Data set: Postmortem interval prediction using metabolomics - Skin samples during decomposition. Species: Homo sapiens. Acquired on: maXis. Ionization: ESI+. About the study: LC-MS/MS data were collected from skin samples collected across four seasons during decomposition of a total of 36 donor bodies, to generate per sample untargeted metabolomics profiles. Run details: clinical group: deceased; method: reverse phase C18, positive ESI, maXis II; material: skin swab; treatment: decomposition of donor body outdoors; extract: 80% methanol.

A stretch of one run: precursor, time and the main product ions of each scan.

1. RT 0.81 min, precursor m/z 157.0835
81.0681 / 46
121.0814 / 29
125.9747 / 12
133.9779 / 35
139.0775 / 36
139.1066 / 44
146.9596 / 49
147.9912 / 37
153.0343 / 67
157.0848 / 999

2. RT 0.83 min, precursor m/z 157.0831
95.0859 / 41
128.9546 / 25
134.0139 / 52
137.0155 / 28
139.0804 / 35
157.0823 / 999

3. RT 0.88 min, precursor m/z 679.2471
248.9069 / 12
307.1370 / 29
321.2073 / 21
337.0298 / 55
337.1039 / 347
338.1029 / 94
339.1052 / 13
339.3200 / 12
345.1685 / 17
357.2268 / 22
363.1838 / 19
365.0548 / 55
365.1370 / 999
366.1393 / 169
367.1251 / 17
369.1576 / 22
378.1311 / 33
399.1800 / 23
413.1400 / 14
482.8427 / 19
487.0995 / 16
572.9672 / 15

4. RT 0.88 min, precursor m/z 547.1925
184.9607 / 30
215.1411 / 31
233.0361 / 50
233.0590 / 59
233.0833 / 155
233.9919 / 26
234.0904 / 24
245.2603 / 36
283.0065 / 32
301.0252 / 42
337.0076 / 24
337.1004 / 999
338.0838 / 107
338.1132 / 97
345.0645 / 35
356.9548 / 30
361.1882 / 46
365.1395 / 22
373.0776 / 26
403.9503 / 22
441.1057 / 28
499.2486 / 28

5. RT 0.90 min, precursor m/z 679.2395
149.0664 / 37
281.1552 / 25
305.1131 / 31
337.0502 / 77
337.1031 / 640
338.1017 / 168
339.2186 / 21
362.6829 / 12
365.0199 / 17
365.1332 / 999
365.8029 / 12
366.0318 / 21
366.0751 / 34
366.1389 / 220
367.1383 / 137
368.3365 / 13
437.0668 / 25
451.0140 / 29
454.9568 / 24
627.1443 / 11

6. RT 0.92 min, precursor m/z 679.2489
320.9221 / 17
321.2086 / 20
333.9273 / 27
336.1663 / 23
337.0062 / 30
337.1052 / 387
337.7226 / 21
337.9854 / 22
338.0972 / 74
338.1235 / 60
339.0983 / 17
340.1122 / 17
356.8496 / 15
362.1887 / 16
364.9182 / 15
365.1343 / 999
365.9906 / 24
366.0801 / 78
366.1395 / 217
367.1123 / 18
367.1445 / 46
632.3410 / 18

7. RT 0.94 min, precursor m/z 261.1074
109.0462 / 120
222.0202 / 96
233.0755 / 55
259.2036 / 104
261.1110 / 999

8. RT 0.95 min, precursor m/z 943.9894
170.9803 / 58
430.7289 / 50
451.4919 / 90
520.8392 / 66
525.9493 / 60
630.0984 / 22
677.9486 / 76
702.7974 / 50
720.3916 / 58
730.0695 / 22
748.9141 / 17
769.9299 / 33
827.5800 / 57
904.1467 / 17
930.1705 / 50
943.9886 / 999

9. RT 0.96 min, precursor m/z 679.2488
225.0164 / 27
271.0878 / 29
336.9951 / 59
337.0338 / 46
337.1011 / 699
338.1019 / 147
352.9685 / 40
365.0446 / 46
365.1305 / 999
366.0617 / 30
366.0854 / 34
366.1396 / 283
367.1484 / 71
371.0247 / 36
373.0084 / 40
378.7074 / 36
435.1497 / 28
440.0898 / 28
470.0428 / 32
500.9333 / 28
555.9881 / 33
598.1458 / 30

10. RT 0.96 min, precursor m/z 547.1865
163.0711 / 34
176.9964 / 40
203.0666 / 35
233.0775 / 83
235.0734 / 39
266.9724 / 32
293.1668 / 58
295.0859 / 37
311.2449 / 33
334.4101 / 31
337.1013 / 999
338.0273 / 33
338.1000 / 293
339.1185 / 72
344.9476 / 46
365.0818 / 39
365.1336 / 111
378.9251 / 44
384.8638 / 33
389.7189 / 46
418.1799 / 43
518.8962 / 48

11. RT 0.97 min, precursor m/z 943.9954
157.0751 / 76
233.0854 / 89
337.1073 / 58
338.1190 / 64
376.0759 / 49
406.0215 / 30
446.9116 / 49
450.9195 / 51
458.8618 / 63
514.8683 / 73
544.8594 / 54
565.9729 / 39
702.7626 / 83
733.9412 / 67
763.1616 / 61
789.9971 / 39
794.1374 / 49
826.5805 / 67
901.9022 / 55
943.9883 / 999

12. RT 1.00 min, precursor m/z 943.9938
285.9861 / 138
293.9359 / 165
298.8330 / 55
337.1133 / 102
404.2174 / 99
424.4567 / 26
436.9244 / 69
449.3059 / 47
475.9633 / 59
509.9943 / 104
530.0092 / 55
538.8107 / 47
588.9094 / 39
624.2505 / 83
657.8173 / 28
740.8731 / 43
778.7177 / 43
903.0202 / 73
943.9928 / 999

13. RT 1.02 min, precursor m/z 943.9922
200.9935 / 62
233.0820 / 77
267.1596 / 76
338.1118 / 82
401.0923 / 65
416.8188 / 45
442.8515 / 62
442.9400 / 49
524.8442 / 66
545.0054 / 85
604.0278 / 59
696.5847 / 29
720.7802 / 46
784.6506 / 68
882.9229 / 51
943.9804 / 999

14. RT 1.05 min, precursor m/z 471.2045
151.0507 / 56
217.0860 / 91
233.0747 / 114
245.0596 / 83
253.1190 / 29
258.0353 / 40
261.0465 / 80
261.1091 / 307
286.0735 / 66
287.0358 / 51
327.0818 / 62
337.0417 / 154
337.1035 / 999
338.0644 / 118
338.1114 / 403
339.1010 / 94
341.6756 / 27
352.1979 / 86
427.1584 / 54

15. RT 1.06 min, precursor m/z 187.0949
124.0863 / 195
128.9491 / 102
135.9674 / 349
148.9498 / 177
181.9530 / 246
187.0941 / 999

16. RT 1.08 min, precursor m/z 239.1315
117.0809 / 169
163.0753 / 999
167.1407 / 195
196.9998 / 182
209.0084 / 172
211.8783 / 189
214.1095 / 50
223.1186 / 185

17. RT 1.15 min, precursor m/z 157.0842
110.0678 / 113
122.9565 / 103
125.0103 / 96
157.0833 / 999

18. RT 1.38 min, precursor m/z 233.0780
127.9582 / 56
208.9702 / 55
233.0756 / 999

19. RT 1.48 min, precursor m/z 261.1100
100.0789 / 88
143.0961 / 139
143.1148 / 67
181.8614 / 115
193.9690 / 24
259.2518 / 99
261.1081 / 999

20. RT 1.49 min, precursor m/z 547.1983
161.9897 / 47
173.9906 / 53
217.0094 / 54
223.0162 / 104
233.0398 / 72
233.0788 / 198
244.1020 / 66
257.0464 / 72
260.0559 / 62
283.0327 / 35
336.9988 / 68
337.0425 / 162
337.1036 / 999
338.1129 / 191
339.0808 / 42
365.0551 / 71
366.1365 / 63
373.0244 / 42
396.0635 / 28
407.0496 / 60
510.9340 / 56
545.1600 / 68

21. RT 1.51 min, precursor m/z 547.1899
205.0887 / 50
233.0577 / 130
233.0851 / 173
247.8988 / 51
332.8732 / 36
335.1782 / 16
337.0438 / 115
337.1062 / 999
337.1693 / 30
338.0558 / 114
338.1140 / 471
338.9927 / 89
339.1183 / 75
340.2022 / 60
383.0767 / 45
408.0722 / 73
429.0809 / 61
430.0313 / 80
432.9276 / 73
526.9764 / 60
540.2493 / 60

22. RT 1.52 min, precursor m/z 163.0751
98.1113 / 326
105.0383 / 999
113.9615 / 224
138.9870 / 75
139.9834 / 411

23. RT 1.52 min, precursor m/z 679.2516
180.9907 / 44
255.0629 / 45
321.1932 / 32
336.9925 / 22
337.1045 / 654
338.0921 / 112
338.1313 / 30
363.0011 / 33
364.9588 / 27
365.0254 / 69
365.1315 / 999
366.0910 / 75
366.1375 / 303
367.1348 / 138
370.1404 / 25
399.1726 / 40
414.0780 / 30
479.0776 / 27
519.0628 / 25
594.0196 / 23
635.3458 / 23
659.9846 / 23

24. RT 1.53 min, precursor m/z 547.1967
208.0581 / 56
233.0359 / 62
233.0760 / 259
235.9839 / 55
243.0607 / 44
261.1322 / 30
264.0556 / 44
265.0201 / 37
329.9893 / 27
337.0391 / 118
337.1012 / 999
338.0516 / 32
338.1019 / 227
338.9539 / 30
339.1165 / 176
341.4126 / 34
407.0288 / 62
447.1732 / 35
470.1835 / 34
485.0635 / 32
499.2516 / 38
545.2900 / 44

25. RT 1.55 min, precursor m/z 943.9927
300.9100 / 507
319.9388 / 700
365.1575 / 462
368.9659 / 507
418.9590 / 566
430.0286 / 507
430.0756 / 328
434.7223 / 432
489.2197 / 387
565.9230 / 581
603.8572 / 999
611.8260 / 373
642.0442 / 939
734.8015 / 537
789.9274 / 581
883.4440 / 462

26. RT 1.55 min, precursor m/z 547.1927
149.0566 / 117
205.1117 / 53
233.0751 / 238
234.0818 / 82
257.0164 / 56
335.2216 / 47
337.0233 / 72
337.1027 / 999
338.0376 / 75
338.1158 / 201
338.7910 / 17
338.8637 / 31
387.1845 / 76
497.1981 / 42

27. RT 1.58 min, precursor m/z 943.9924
291.0315 / 105
321.1951 / 90
338.0948 / 98
433.9496 / 33
454.9394 / 63
458.8538 / 60
695.7521 / 60
740.7106 / 65
805.9783 / 78
931.3065 / 25
943.9891 / 999

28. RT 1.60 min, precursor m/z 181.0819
159.9667 / 76
181.0837 / 999

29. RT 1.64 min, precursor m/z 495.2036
211.0361 / 49
247.0479 / 55
255.0415 / 52
317.2031 / 63
336.9808 / 52
337.1045 / 999
337.9150 / 32
338.0841 / 142
338.1067 / 204
338.6960 / 20
339.1109 / 97
340.0592 / 54
343.0825 / 68
353.2310 / 37
354.2209 / 41
365.1017 / 37
495.2109 / 51

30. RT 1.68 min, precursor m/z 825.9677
215.1851 / 492
259.9094 / 854
260.9513 / 709
315.8822 / 666
324.9478 / 579
335.9138 / 738
339.1898 / 535
353.0300 / 565
366.0290 / 926
378.8980 / 535
401.1678 / 593
426.9392 / 507
440.9071 / 492
444.0859 / 579
471.9140 / 478
561.9382 / 478
565.9710 / 478
569.0513 / 492
677.9758 / 999
693.9517 / 695
694.9665 / 535
711.9613 / 478

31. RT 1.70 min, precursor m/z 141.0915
90.9473 / 802
95.0867 / 880
97.0673 / 999
113.0934 / 473
123.0862 / 486
138.9729 / 605

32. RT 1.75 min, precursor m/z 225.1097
93.0695 / 147
105.0350 / 140
113.0576 / 122
134.0470 / 173
140.9863 / 135
160.1188 / 102
165.1223 / 61
179.0702 / 163
195.9454 / 135
207.1012 / 153
211.9251 / 89
225.1059 / 999

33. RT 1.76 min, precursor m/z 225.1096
159.9059 / 222
163.0361 / 80
163.0779 / 208
165.1325 / 109
209.1459 / 328
225.1118 / 999

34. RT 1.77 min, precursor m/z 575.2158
233.0391 / 100
233.0789 / 139
248.0897 / 139
261.1063 / 688
262.0993 / 89
265.1330 / 98
337.0542 / 225
337.1002 / 999
338.1132 / 164
364.9872 / 93
365.0992 / 281
365.1330 / 824
366.1226 / 302
367.0729 / 89
367.1384 / 120
409.0938 / 111
417.1059 / 102
427.1059 / 111
478.1820 / 66
507.0181 / 86
544.0112 / 86
558.9922 / 54

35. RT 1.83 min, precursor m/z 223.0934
96.0862 / 74
182.0592 / 57
204.1829 / 57
223.0923 / 999

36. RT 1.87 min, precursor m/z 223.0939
162.0424 / 77
172.9377 / 64
198.9165 / 67
205.1145 / 71
223.0925 / 999

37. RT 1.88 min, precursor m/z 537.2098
179.0624 / 19
194.1179 / 59
223.0798 / 56
225.1043 / 98
258.9746 / 17
281.0753 / 45
299.1374 / 23
301.8003 / 21
303.0370 / 28
303.0963 / 33
312.1128 / 32
337.0338 / 78
337.1061 / 999
338.0400 / 48
338.0999 / 208
365.1368 / 107
369.0742 / 14
435.0977 / 35
495.7609 / 22
521.1874 / 25
535.2048 / 56

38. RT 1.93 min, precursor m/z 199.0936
123.0811 / 63
153.1032 / 63
163.0765 / 100
182.1062 / 103
199.0903 / 999

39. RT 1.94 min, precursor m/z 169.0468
98.0982 / 500
152.0384 / 537
155.0428 / 999

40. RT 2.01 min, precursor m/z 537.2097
83.0591 / 30
181.0899 / 23
183.1082 / 30
201.0043 / 33
205.0737 / 33
221.1467 / 27
223.0933 / 52
226.0968 / 30
283.1395 / 26
291.0521 / 27
291.0934 / 23
304.8806 / 25
325.1952 / 29
337.0490 / 179
337.0992 / 999
338.0335 / 29
338.1068 / 218
339.0884 / 25
442.0802 / 33
467.1552 / 36
477.2393 / 24
507.2368 / 32

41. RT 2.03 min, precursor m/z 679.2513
197.0109 / 16
249.0214 / 17
258.1463 / 22
259.1349 / 22
334.1088 / 17
337.0453 / 43
337.1036 / 458
338.0464 / 18
338.1092 / 125
339.1297 / 15
364.0130 / 19
365.1341 / 999
365.2012 / 24
365.9427 / 14
366.1406 / 224
367.1444 / 60
368.1119 / 15
375.9630 / 15
445.0838 / 14
483.2104 / 13
508.0975 / 15
661.1165 / 21

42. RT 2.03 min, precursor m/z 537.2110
207.0584 / 34
221.0831 / 38
223.0937 / 46
224.0991 / 37
225.0939 / 31
237.0740 / 40
245.0063 / 30
249.0759 / 30
267.1225 / 26
291.0872 / 59
300.0801 / 30
303.0880 / 141
327.0334 / 37
337.0988 / 999
337.1544 / 42
338.0422 / 46
338.1063 / 129
340.2209 / 35
365.1177 / 46
424.0521 / 26
489.2420 / 31
535.1525 / 26

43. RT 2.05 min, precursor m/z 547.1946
150.9709 / 41
178.9892 / 31
223.0981 / 41
225.1138 / 56
233.0768 / 162
234.0835 / 33
259.0919 / 42
272.0699 / 29
303.0841 / 33
321.1060 / 41
327.0403 / 33
333.7682 / 29
337.0541 / 67
337.1042 / 999
338.1036 / 207
349.0851 / 36
365.1325 / 60
366.1163 / 29
394.0225 / 34
433.1421 / 28
435.0435 / 30
545.1552 / 30

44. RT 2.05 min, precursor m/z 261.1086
90.9599 / 930
105.0729 / 725
149.0122 / 821
153.0895 / 999
199.1089 / 725
227.0472 / 479

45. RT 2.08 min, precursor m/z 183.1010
99.0419 / 259
109.0607 / 185
125.0692 / 394
131.9766 / 394
137.0770 / 290
137.1005 / 419
137.9835 / 321
139.0785 / 216
141.9580 / 493
152.0472 / 247
155.1153 / 142
159.9678 / 635
165.0935 / 999

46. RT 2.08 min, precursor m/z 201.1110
99.0371 / 852
105.0186 / 999
154.0937 / 623
184.1388 / 639
185.1146 / 819
196.0471 / 868

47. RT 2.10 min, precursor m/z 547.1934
158.1265 / 49
200.0148 / 29
205.0531 / 38
225.0729 / 36
233.0786 / 241
235.0606 / 27
235.0892 / 33
269.0711 / 28
281.9465 / 44
309.1018 / 31
332.1996 / 28
333.6508 / 26
336.9947 / 62
337.0308 / 56
337.0996 / 999
338.1052 / 209
339.1213 / 49
365.1447 / 42
385.0827 / 26
385.1112 / 31
385.2345 / 38
463.1712 / 34

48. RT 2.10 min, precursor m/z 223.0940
161.0801 / 88
165.1071 / 95
179.0193 / 63
187.0941 / 59
187.1333 / 93
201.0044 / 54
209.0803 / 76
223.0935 / 999

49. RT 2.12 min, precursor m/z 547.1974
133.9697 / 44
171.0936 / 35
206.7637 / 53
233.0761 / 144
236.9492 / 33
237.1113 / 36
264.0922 / 38
267.0957 / 33
303.0754 / 32
311.0167 / 32
337.0283 / 57
337.1029 / 999
338.0109 / 37
338.0627 / 39
338.1061 / 300
339.1062 / 45
339.1911 / 36
360.9811 / 36
365.1437 / 68
373.0894 / 49
387.1674 / 54
437.0270 / 41

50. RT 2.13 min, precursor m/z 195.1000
88.9037 / 357
152.0684 / 756
153.0471 / 157
155.0716 / 999
177.0842 / 485
177.0948 / 542
179.1290 / 713

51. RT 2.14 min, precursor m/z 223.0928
159.9731 / 106
176.0791 / 120
181.0816 / 94
183.0423 / 127
198.9777 / 113
223.0909 / 999

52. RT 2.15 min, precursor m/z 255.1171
99.0780 / 190
103.0766 / 197
109.1020 / 204
129.0844 / 157
135.1200 / 259
163.0812 / 139
185.1489 / 153
190.0840 / 208
191.1190 / 226
201.0815 / 248
203.0536 / 200
212.0348 / 146
215.0300 / 135
218.1946 / 197
219.1006 / 160
220.2205 / 139
230.0784 / 182
232.9869 / 175
233.0251 / 80
239.0907 / 87
249.0187 / 175
255.1192 / 999

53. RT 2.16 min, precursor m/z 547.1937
133.9685 / 40
154.0587 / 36
220.9764 / 36
231.0973 / 30
233.0748 / 234
233.1224 / 37
234.0398 / 28
234.0816 / 74
235.0740 / 28
249.1038 / 37
253.0955 / 26
267.1316 / 34
336.9814 / 28
337.1035 / 999
338.1094 / 145
339.0553 / 31
339.0840 / 39
343.1444 / 37
365.0892 / 33
385.0930 / 45
498.9800 / 29
507.1497 / 34

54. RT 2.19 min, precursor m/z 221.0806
105.0372 / 999
113.9837 / 910
114.0679 / 705
160.9997 / 617
187.1276 / 822
195.1238 / 764
211.0745 / 808
215.0358 / 308
217.0732 / 470

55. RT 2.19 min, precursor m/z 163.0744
97.0805 / 130
105.0385 / 312
127.0726 / 152
163.0784 / 999

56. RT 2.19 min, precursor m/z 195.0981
151.0368 / 999
165.1097 / 940
170.9638 / 418
171.9661 / 701
177.0966 / 969

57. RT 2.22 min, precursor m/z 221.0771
76.0381 / 68
157.0938 / 60
163.0691 / 82
181.0540 / 92
183.1637 / 33
203.1362 / 87
205.1109 / 68
213.1605 / 79
214.9387 / 114
215.0263 / 53
219.0578 / 57
221.0756 / 999

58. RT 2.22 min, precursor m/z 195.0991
125.0571 / 125
151.0435 / 172
195.0992 / 999

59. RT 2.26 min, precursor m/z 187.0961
95.0858 / 285
106.0561 / 214
111.0437 / 226
123.0796 / 563
141.0728 / 182
145.9261 / 166
150.0466 / 293
151.0379 / 178
151.1737 / 44
151.1910 / 75
169.0818 / 611
187.1000 / 999

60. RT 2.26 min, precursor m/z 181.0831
99.0448 / 97
108.9629 / 60
115.9846 / 122
117.0683 / 182
126.0922 / 162
135.0816 / 147
149.1581 / 107
157.9657 / 105
159.9311 / 145
159.9786 / 87
163.0799 / 130
175.9839 / 115
181.0869 / 999

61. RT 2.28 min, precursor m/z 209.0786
105.0305 / 96
141.1710 / 104
149.0617 / 129
178.0921 / 87
179.0794 / 50
191.0594 / 65
193.0364 / 69
194.0551 / 84
204.9626 / 134
209.0769 / 999

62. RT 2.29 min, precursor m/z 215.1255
97.0653 / 417
139.0693 / 848
152.1197 / 506
179.1160 / 531
181.0665 / 531
181.0857 / 999
198.1497 / 354
199.0905 / 430
207.0032 / 544

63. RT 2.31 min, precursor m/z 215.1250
109.1122 / 143
139.0763 / 545
140.0519 / 623
179.0553 / 700
190.9894 / 830
192.9989 / 999
197.0870 / 623
197.1508 / 636
198.0263 / 623
199.0605 / 700
201.0419 / 674
